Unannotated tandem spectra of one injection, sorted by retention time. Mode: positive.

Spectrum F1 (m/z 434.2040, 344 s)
104.0479	93
112.1144	54
121.1064	57
127.0413	70
146.0646	62
149.0256	229
171.0055	76
179.1111	83
185.0629	89
188.0910	89
192.0944	100
194.1397	81
200.0517	74
207.0500	57
207.0654	374
212.1128	59
217.1098	93
229.0486	999
230.0556	121
268.1539	55
281.9937	132
306.1441	57
310.1581	55
317.0461	87
321.1718	59
323.1306	57
343.2076	125
344.1545	55
379.2050	57
389.1815	123
393.1100	93
394.0775	98
417.1840	70
417.2863	59
418.3161	64
434.2100	168

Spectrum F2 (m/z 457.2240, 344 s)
89.0607	308
146.0620	308
149.0698	726
151.1028	321
170.1160	450
207.1135	527
217.1290	411
269.1357	540
269.1471	411
271.0399	887
273.2260	540
274.1371	334
293.2036	373
297.1372	424
297.8268	321
300.7120	321
305.1820	668
305.2372	514
313.1768	308
330.2506	334
343.8548	347
347.1791	437
370.1302	771
375.2310	463
379.0290	321
398.1283	321
399.2042	912
400.1826	334
413.1913	488
417.1329	437
417.1884	565
417.2231	514
418.2746	321
430.3551	347
439.2635	321
457.2211	999

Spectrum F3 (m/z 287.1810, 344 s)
67.0537	84
81.0688	70
84.0532	58
97.0685	61
105.0748	91
118.9266	56
119.0854	68
121.1056	61
122.0999	47
123.0508	192
123.0568	583
131.0804	58
133.1128	205
136.0498	65
141.1440	51
143.1716	56
149.0266	58
153.0698	89
159.1611	124
161.9251	56
185.1133	98
199.0343	58
201.0111	51
201.1271	96
203.0869	63
205.1337	999
206.1055	86
214.2494	56
218.0469	77
225.0762	56
229.1675	51
240.0819	51
244.2675	58
270.0126	117
270.2344	180
279.1417	49

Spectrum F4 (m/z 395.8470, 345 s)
99.0690	143
111.0493	174
114.0895	101
121.1075	97
123.0799	118
125.0673	94
137.0492	97
151.0951	108
153.0485	223
169.1234	132
185.0821	157
205.7711	191
211.1181	181
214.1749	202
219.0337	104
236.8577	97
237.9853	104
252.1387	132
253.1565	115
267.1631	999
268.1645	343
268.1741	124
269.1078	111
278.0506	132
286.1096	212
292.1549	104
296.1735	157
297.1178	244
298.1354	94
308.2425	397
332.2357	136
335.2524	150
345.3766	94
373.6799	108
378.2002	108
380.1601	136

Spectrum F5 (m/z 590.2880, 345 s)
136.0652	454
171.1141	303
203.0578	315
245.1820	315
294.0586	303
299.1148	338
327.1280	373
330.1818	326
343.0948	361
392.1339	408
396.8499	501
400.1525	315
424.9732	303
441.2364	757
443.4373	513
444.5160	420
459.1727	999
459.1828	396
463.0211	326
466.2544	315
469.2516	315
483.1972	350
495.7070	303
525.7526	361
532.1989	420
534.6420	338
546.0497	396
564.3174	373
569.8835	350
579.1125	291
585.2057	338

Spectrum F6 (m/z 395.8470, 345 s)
121.0940	51
126.0638	49
128.0406	58
129.0541	53
133.0603	46
145.0689	77
153.0731	44
159.0791	40
177.0912	41
180.1385	44
185.0788	109
185.0866	102
185.0946	51
191.0334	76
199.0808	40
207.0701	44
209.1245	53
211.0571	46
221.0241	54
224.0576	56
224.1011	41
232.1727	54
243.1772	48
249.0580	43
251.0661	44
267.1649	999
268.1669	104
269.8300	49
274.1615	66
296.1734	76
309.1201	48
314.1719	113
322.2696	71
332.1552	49
376.3798	48
378.2077	46

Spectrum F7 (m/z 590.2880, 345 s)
114.0881	584
133.0599	446
195.1027	492
291.0695	476
303.1773	507
318.2437	769
385.2223	492
395.1740	430
400.3044	661
407.2144	461
409.1261	446
433.3545	753
436.3199	553
441.2236	476
444.2454	476
448.2242	953
461.1541	615
468.1947	600
481.2691	630
502.2632	569
531.3566	999
534.3005	707
546.2601	769
549.2393	430
550.7826	507
568.2916	523
572.2918	630
573.2032	815
573.3130	461

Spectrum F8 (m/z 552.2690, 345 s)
81.0376	378
104.1070	730
120.0834	227
136.0621	227
141.0215	227
174.1483	260
183.0023	453
184.0695	715
184.0779	833
185.0716	235
186.2058	227
270.1538	311
292.2306	260
293.0087	235
309.1400	327
314.0624	277
315.1892	353
367.1485	344
369.1024	277
371.2325	277
372.3049	336
413.2027	277
435.6852	252
453.2137	781
455.3138	235
461.6987	260
461.8622	235
465.2793	235
520.1639	319
524.1412	285
525.2652	311
529.7528	378
534.2857	999
535.2906	353
537.9412	756
542.6428	487

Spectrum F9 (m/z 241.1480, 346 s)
55.0182	65
70.0716	77
83.0154	63
121.0340	72
128.9532	56
131.0828	82
137.0971	70
143.0743	56
145.0874	56
148.0522	123
152.0656	65
165.9259	89
171.1046	205
172.1012	58
172.1076	58
172.1181	104
180.0835	65
181.0890	68
182.0937	118
183.0973	68
185.1136	224
185.1249	176
194.1014	56
194.1085	58
196.1180	58
197.0821	126
199.1347	111
199.1428	56
208.1111	63
210.1261	72
211.1332	999
212.1390	321
212.1548	85
213.1586	94
225.1472	458
226.1553	579

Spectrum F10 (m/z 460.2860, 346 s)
114.0945	241
136.0639	505
147.0798	287
159.0815	471
160.1194	241
172.1382	276
174.9715	276
177.0560	413
201.1770	264
216.7730	264
225.1027	276
227.1214	241
241.0855	253
241.1402	345
251.1017	253
256.0771	276
268.7159	276
277.2159	241
280.1392	298
296.1316	390
311.1761	390
317.1819	264
343.2214	298
350.1498	298
361.1685	494
362.2111	276
378.1703	402
379.1987	402
402.1698	333
419.2745	241
420.1987	253
425.2441	298
435.1071	253
437.1932	999
442.2426	333
443.2126	310

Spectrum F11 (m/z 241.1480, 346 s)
67.0553	153
81.0729	68
93.0714	85
95.0872	74
107.0926	71
110.0237	156
110.0616	74
111.0441	85
121.0277	66
131.0881	156
134.0987	68
146.0958	110
152.0605	71
157.0876	99
157.1100	142
159.0297	93
167.0449	148
171.1010	184
172.1098	115
185.1126	198
185.1217	153
187.1408	175
196.1149	107
201.0796	301
209.1154	164
210.1238	106
211.1320	726
212.1349	118
212.1424	293
214.1653	170
224.1388	135
225.0944	123
225.1494	457
226.1524	999
226.1632	358
227.0848	74

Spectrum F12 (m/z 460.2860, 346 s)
118.0861	287
121.0298	324
121.0650	324
136.0852	324
138.0970	487
140.0807	275
197.0506	312
214.1263	437
217.0583	599
221.0515	412
227.0860	300
245.0399	324
247.0618	287
254.2269	662
262.9915	300
283.1481	375
311.1137	312
327.1909	350
329.2823	287
334.1074	312
337.1333	762
343.3296	312
378.0758	324
379.0182	649
379.2218	337
389.2417	300
393.2531	412
407.2126	749
415.7777	300
417.1831	437
431.1443	312
432.2487	387
443.2623	300
443.3623	834
447.2530	412
460.2813	999

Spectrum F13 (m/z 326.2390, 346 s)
58.0721	47
71.0464	101
79.0638	125
95.0845	78
105.0660	54
107.0855	82
111.0795	67
112.1104	47
118.0477	82
119.0829	47
119.0918	145
125.0612	58
126.0872	52
131.0866	95
135.0525	47
143.0852	54
148.0773	56
151.0694	52
179.1293	54
180.1747	50
182.0399	62
183.0510	146
183.0749	80
199.1848	71
208.1711	999
209.1680	88
222.1047	56
226.1814	489
227.8821	52
239.0928	88
244.1164	78
244.1461	58
273.1913	86
285.1003	99
308.1606	56
326.2436	52

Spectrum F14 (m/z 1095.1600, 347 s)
233.1697	238
263.2017	197
283.1791	247
429.0962	197
519.2433	247
625.3760	197
734.6400	304
750.2691	222
785.1974	411
878.7332	197
907.5084	255
964.4026	222
975.6527	206
983.5765	353
988.4493	206
995.1688	271
1001.7277	197
1008.0032	197
1008.4297	222
1015.1138	288
1024.7678	197
1025.1147	658
1034.0771	222
1036.8052	189
1051.1627	575
1056.7950	222
1057.4252	452
1057.4496	704
1073.7838	222
1077.5007	197
1078.6580	337
1082.6927	222
1085.5383	460
1089.1219	999
1089.4264	378
1091.4170	296

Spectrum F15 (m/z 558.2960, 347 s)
112.1091	51
121.0862	78
127.0367	49
146.1384	65
190.1285	81
192.0380	58
227.2195	58
311.1981	49
323.1124	54
347.3517	52
348.0315	58
378.3438	445
378.3589	456
379.3335	61
379.3511	150
392.2034	52
405.2095	60
455.3037	52
460.3525	999
461.3526	300
461.3671	78
462.3761	47
476.2439	67
476.3551	80
477.3660	61
491.1532	47
496.1975	63
517.2096	61
526.8115	80
535.3071	54
540.2960	74
540.3234	448
541.1235	107
541.3225	80
541.6565	54
558.3018	228

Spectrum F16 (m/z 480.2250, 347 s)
114.0946	29
137.0636	29
147.0472	24
152.0503	35
152.0591	81
163.0766	22
173.0862	45
190.0814	23
226.0897	41
242.0847	25
265.0195	29
323.1528	37
366.2310	21
372.1931	22
378.1953	33
387.1031	35
396.2169	39
400.2964	999
401.3029	242
432.7581	75
436.0861	26
436.2239	26
463.1786	22

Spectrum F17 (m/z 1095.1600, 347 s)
166.0534	328
365.1885	473
518.2151	408
520.1494	460
532.2353	342
541.7523	316
613.0659	394
624.6027	355
707.2524	394
734.3575	526
761.7878	316
772.2744	447
879.1641	316
889.8367	486
925.9491	381
935.3354	316
939.0360	328
992.3963	316
1011.4133	408
1018.7668	421
1022.2854	381
1024.1907	381
1026.1238	368
1040.1128	342
1051.2145	355
1057.4606	671
1066.9803	328
1073.7169	368
1081.4456	316
1083.7533	316
1085.7834	328
1086.1193	394
1087.9448	408
1089.1428	999
1090.4720	473
1092.8534	316

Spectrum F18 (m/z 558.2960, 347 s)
83.0909	53
99.0395	50
132.1112	53
142.1197	49
206.0594	38
315.1438	69
315.6797	58
349.1566	42
373.1576	36
378.3494	999
379.3340	118
379.3539	131
384.9448	40
395.8326	65
405.1773	42
417.2415	44
418.3217	67
418.7986	40
446.3406	37
458.3413	141
460.3453	237
460.3649	440
461.3488	95
461.3709	84
476.3476	126
477.1949	49
478.3607	102
523.2315	39
537.3444	37
540.3132	143
540.3373	82
541.2521	53
541.2996	38
541.3227	40
549.6927	93
549.7806	70

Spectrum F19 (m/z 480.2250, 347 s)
152.0609	42
287.1472	20
400.2969	999
401.2951	224
401.3198	77
422.6700	25
462.2892	35
480.2232	37

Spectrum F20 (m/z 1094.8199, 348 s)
139.0520	73
215.0644	48
329.1652	57
447.1681	59
468.2682	47
552.2092	63
669.1125	32
673.2580	64
786.3660	47
906.2073	47
924.7430	37
968.2272	37
977.2508	35
995.2899	48
1024.9791	78
1028.3077	81
1049.0708	32
1057.1218	56
1060.4819	38
1064.8289	106
1065.7139	44
1073.8053	79
1075.7303	72
1077.3557	41
1077.5771	48
1081.7383	34
1085.8370	85
1086.4728	88
1087.2582	78
1089.1066	35
1089.1866	40
1089.4546	126
1089.6663	44
1089.7952	60
1090.1421	41
1094.8136	999

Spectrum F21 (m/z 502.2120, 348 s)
86.1016	231
155.1105	461
163.9783	253
192.1331	176
207.0723	181
236.2016	220
256.0972	231
257.0994	181
269.1334	159
271.1712	236
325.1578	176
325.7914	307
334.0991	187
338.1775	203
340.1347	280
342.0413	159
345.0849	170
350.2349	187
353.0714	159
366.2405	263
366.7148	203
379.8806	209
381.1148	170
383.2422	187
388.2903	236
398.2830	615
399.2757	318
415.2000	165
420.1540	999
421.1633	280
443.1885	181
457.0426	225
461.1310	187
484.3487	253
485.2348	159
496.1303	192

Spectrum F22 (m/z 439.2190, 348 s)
87.0471	383
89.0590	625
100.1159	308
112.0772	336
117.1392	345
126.1042	513
133.0885	420
144.0754	345
155.1254	289
162.1128	308
177.1208	280
182.1625	710
194.1174	458
223.0760	401
227.0313	401
254.1829	308
261.1442	280
267.0610	355
268.0776	317
275.1356	999
277.8111	458
285.1472	411
305.1696	308
315.2022	280
324.0845	448
335.1610	364
353.1611	374
357.1751	372
384.0542	289
387.2123	299
393.2078	448
397.2261	374
403.2387	355
417.2201	383
437.2285	336
437.2391	729

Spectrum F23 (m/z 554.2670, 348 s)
102.0554	25
137.0644	27
200.1691	26
273.7606	27
279.1224	30
292.2340	28
292.2464	37
310.2480	28
374.2500	40
374.3185	210
375.2270	24
375.2553	37
375.3161	31
378.1811	24
391.0920	56
409.3739	29
412.2111	31
433.3411	23
446.1910	74
454.2943	57
456.3278	999
457.3114	36
457.3286	109
472.3151	60
473.3017	37
481.8903	57
488.8876	37
491.2006	25
491.2461	36
497.6847	43
506.2578	30
509.2600	34
514.1450	27
536.2820	94
537.2864	87
554.2696	54

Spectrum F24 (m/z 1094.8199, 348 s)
300.0593	138
437.3011	168
483.2901	120
561.8466	120
770.3897	120
841.6078	138
897.6114	293
912.0854	126
917.2373	138
922.3648	221
927.9116	317
946.2337	120
951.7562	144
953.7897	233
957.2546	120
989.4569	221
1008.7580	144
1019.0820	168
1030.8931	144
1033.6742	197
1040.6703	323
1041.4353	174
1044.1144	120
1044.4725	999
1045.9783	162
1049.3765	120
1079.2454	132
1081.8273	239
1087.8816	126
1088.7668	120
1089.4739	144
1089.7960	156
1090.2300	287
1090.7594	180
1090.7926	156
1092.4708	126

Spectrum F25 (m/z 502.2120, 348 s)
86.0943	233
103.0773	233
111.0447	280
127.0724	224
128.0773	243
133.0910	374
137.0228	224
137.1000	336
138.0569	299
144.0556	215
154.1176	327
158.0825	374
171.0631	224
173.1089	308
199.1486	271
210.1476	215
213.1748	485
229.0748	345
291.0404	336
305.1476	271
315.1078	467
320.9993	262
367.9410	262
369.2192	999
375.2187	280
398.2832	868
399.2896	345
412.1103	280
420.1442	383
420.1659	579
424.2024	224
430.2435	233
453.7025	233
458.2263	383
464.2330	252
475.2246	308

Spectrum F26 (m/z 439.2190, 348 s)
87.0479	109
89.0615	176
108.0871	121
112.1134	427
114.0969	128
131.0710	86
133.0847	172
166.0933	182
166.1266	169
215.0883	112
222.0945	109
224.0417	102
238.1187	96
238.2146	89
238.2332	99
246.0515	115
247.1670	131
261.1390	147
292.1879	128
304.1983	93
305.1495	134
311.1229	134
335.1075	102
345.0952	105
349.1848	86
393.2086	124
398.3061	115
404.2560	89
417.2205	418
417.7183	121
422.3450	153
437.2467	999

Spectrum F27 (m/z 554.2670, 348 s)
139.0928	76
169.0653	70
191.1457	120
199.1879	54
226.0530	64
277.2015	118
292.2349	80
341.2095	58
374.3109	707
374.3304	153
375.2679	58
375.3184	262
383.2277	64
412.2383	128
416.1920	62
431.3081	220
454.3072	82
455.3088	94
456.3214	999
457.3217	237
459.2759	91
472.3209	242
473.3232	56
478.0788	60
488.1841	85
501.2339	54
505.2127	72
509.1868	54
509.2852	111
512.3661	54
520.1898	72
536.2602	134
536.2782	607
537.2530	85
537.2833	78
545.2001	165

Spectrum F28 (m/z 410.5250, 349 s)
114.0914	609
122.0632	519
135.0514	389
153.0971	623
155.0866	571
159.1256	389
189.0912	493
191.0340	512
193.0889	441
204.1337	519
209.1691	830
223.0872	389
224.2050	402
260.1537	428
262.0892	389
264.1771	830
282.1821	999
285.1221	596
302.1064	350
312.0920	636
324.2178	350
324.8611	441
326.1441	324
329.1488	506
329.1895	402
331.1846	441
364.1873	558
365.1419	558
365.1842	649
365.2257	467
366.2888	350
375.1916	402
393.1418	324
393.2137	675

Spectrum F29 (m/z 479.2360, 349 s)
81.0374	130
110.0720	222
141.0963	236
152.0517	246
152.0652	189
157.1105	144
206.0022	158
207.0572	148
239.1507	125
241.1355	139
250.1628	130
255.0802	232
265.1066	262
265.1198	130
266.1150	171
273.0996	153
274.1898	139
296.1799	130
305.1208	148
305.1649	185
309.1242	134
311.1018	232
327.7082	139
395.9894	190
400.2951	999
400.3118	209
406.1499	139
417.7265	324
418.1259	385
435.2675	153
439.1402	162
439.3327	153
439.7370	171
461.2325	181
462.2281	199
462.2563	491

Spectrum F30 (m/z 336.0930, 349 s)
86.1053	122
107.0421	149
136.0819	291
145.1032	105
147.1195	108
155.0496	129
155.0607	112
164.1116	162
174.0451	135
191.1445	139
197.0775	195
198.8337	122
200.0719	105
201.0911	112
204.1063	216
213.1319	135
214.0772	118
214.0896	559
214.1003	232
224.0709	284
224.0874	112
233.1139	186
235.1445	125
242.0786	373
242.0969	407
243.0809	237
243.1008	112
250.0920	115
255.1172	311
307.1242	999
307.1354	406
308.1223	129
318.1199	365
318.1847	125
318.2479	196
319.2456	142

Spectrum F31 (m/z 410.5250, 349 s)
99.0025	412
99.0427	650
140.1094	444
145.1060	491
147.0523	602
167.1431	619
196.0836	428
198.0775	523
209.1596	380
210.1571	444
223.1506	444
225.1142	444
238.0309	428
240.1902	444
247.1302	936
251.2170	428
259.1156	380
259.1776	602
269.1032	619
299.1686	396
312.0613	428
314.7652	444
323.7943	380
329.1574	619
365.1658	999
369.1440	380
392.3208	476

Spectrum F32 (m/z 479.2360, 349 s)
107.0359	261
107.0850	280
109.0702	229
121.0342	184
122.0600	318
131.0824	643
136.0696	420
151.1288	210
152.0552	423
152.0622	265
180.0387	191
181.1275	178
203.0932	306
224.1169	293
231.1144	204
235.1232	178
240.1821	210
265.0409	236
265.1045	981
276.1673	999
295.2470	255
321.1592	248
337.1234	286
338.0937	286
349.1206	274
351.8756	191
396.1280	280
397.2383	210
400.3087	789
407.2269	242
418.2336	197
419.1818	242
419.2502	414
439.2428	360
462.1663	197
462.2537	490

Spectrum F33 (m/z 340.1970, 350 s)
99.0471	49
107.0495	34
131.0465	21
171.1289	20
172.0235	29
173.0314	22
176.0826	82
184.0858	27
186.0926	50
200.1125	45
212.1215	20
221.1298	26
224.1279	23
227.1340	28
234.2655	20
241.1419	24
246.1073	29
254.1642	23
256.0257	23
258.1648	85
259.1376	57
259.1515	35
266.1072	21
270.1067	22
292.2077	23
294.2213	26
299.1150	42
305.2176	22
307.1788	22
307.1966	82
308.1937	45
322.2175	999
323.2208	173

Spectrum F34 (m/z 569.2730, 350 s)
104.1136	627
112.0674	451
125.0589	705
145.0594	529
169.1307	647
176.0218	470
184.0806	843
227.1229	470
245.1408	960
253.1559	960
277.1490	451
278.0412	608
283.2489	568
287.1700	783
291.2008	470
309.1311	509
315.1302	451
322.1916	901
323.7343	608
333.2267	490
360.1911	431
367.2172	451
391.1728	470
406.2628	451
408.2005	979
439.6797	470
458.2210	999
458.7635	431
528.1696	529
528.5424	882
529.3205	647
529.3597	470
534.4152	470
537.1595	666
551.3689	587
554.1331	548

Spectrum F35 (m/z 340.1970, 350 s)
70.0722	47
81.0717	32
107.0517	29
159.0757	20
172.0295	28
173.1025	38
175.0761	21
176.0794	108
177.0649	24
177.0730	38
186.0946	62
226.1281	50
258.1609	48
259.1449	171
266.1523	65
299.1086	32
307.1942	71
322.2181	999
323.2116	61
323.2250	221

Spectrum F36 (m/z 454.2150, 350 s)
81.0687	316
99.0502	292
100.1107	338
107.0838	266
112.1127	266
113.1169	460
143.0892	388
153.0503	252
153.0905	201
170.1136	431
184.0854	568
184.1772	252
205.0344	259
210.1137	999
225.1638	237
245.7299	187
263.1440	237
264.1117	187
266.1367	489
274.1924	266
283.2492	424
284.1275	510
290.1946	266
291.1317	194
304.2094	208
341.1648	230
365.8159	273
371.9272	259
394.3039	395
408.1866	216
409.1931	187
411.2311	208
436.2198	388
436.3302	367
437.2196	223
437.2524	698

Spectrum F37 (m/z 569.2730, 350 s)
70.0676	351
121.0682	268
212.1276	287
250.0852	240
267.9292	213
286.0976	222
289.1968	296
292.1333	351
335.1960	222
335.2227	999
351.1936	231
361.1147	213
363.1913	222
367.3231	213
383.1636	231
384.2682	259
393.0366	277
406.2243	213
407.2590	222
421.2934	213
462.3066	222
471.1754	777
478.0635	250
484.1414	213
487.1700	231
489.7430	314
507.1891	240
521.7194	407
525.2349	268
531.3472	231
534.3465	342
551.2905	222
551.4860	250
554.2872	259
560.7919	259

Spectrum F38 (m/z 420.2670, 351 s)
81.0732	92
82.0727	179
91.0552	80
93.0827	67
100.1187	71
104.0707	144
112.1095	174
112.1166	304
123.0817	106
128.0482	110
128.0675	82
137.1040	78
147.1195	80
189.0560	92
217.1257	77
230.0617	69
233.1982	72
260.1894	82
263.1990	220
264.2030	78
276.2344	98
281.2215	168
293.2131	69
306.2362	172
318.2122	67
324.2603	151
338.2765	106
342.2657	646
366.2689	86
374.1956	92
376.3256	71
384.2626	165
384.2788	69
385.2798	82
402.2889	999
403.2826	106

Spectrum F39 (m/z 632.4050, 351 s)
135.0830	453
146.0645	437
150.0883	375
163.0975	390
204.1477	359
242.1363	468
254.1394	453
264.0399	421
290.1902	640
304.2343	437
331.1854	827
346.1104	983
349.1781	421
353.7169	453
406.2031	437
408.2693	359
430.8368	577
432.1210	468
435.0737	359
463.1801	656
469.2124	375
480.2500	375
483.7110	421
524.7537	718
535.6711	484
549.7466	593
556.4279	437
585.2490	375
593.0561	593
595.9529	390
596.0636	999
597.3906	500
624.8375	468
627.2137	390

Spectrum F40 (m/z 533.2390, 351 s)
95.0458	306
104.1071	275
114.0874	245
114.0967	285
117.1047	418
160.0547	316
215.1396	367
233.1727	245
255.0956	398
310.0788	265
336.6917	387
343.2100	285
362.2931	377
370.1985	285
395.2480	275
396.3235	255
401.2361	398
403.2013	408
409.2343	520
417.2008	347
418.1699	377
420.2786	398
429.0588	296
434.2094	347
434.2281	275
435.1834	265
438.7062	428
449.1744	612
451.2372	245
457.1144	357
464.2365	306
482.2909	510
489.2690	408
490.2884	357
493.1472	408
515.2817	999

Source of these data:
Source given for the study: cover crops
Preparation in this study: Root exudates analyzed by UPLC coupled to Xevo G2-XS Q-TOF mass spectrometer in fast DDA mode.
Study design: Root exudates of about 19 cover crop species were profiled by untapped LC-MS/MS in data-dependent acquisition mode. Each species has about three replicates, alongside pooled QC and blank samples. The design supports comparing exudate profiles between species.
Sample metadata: material: root exudate
Title: CoverCrop RootExudates LCMS/MS DDA
Tags: cover crops
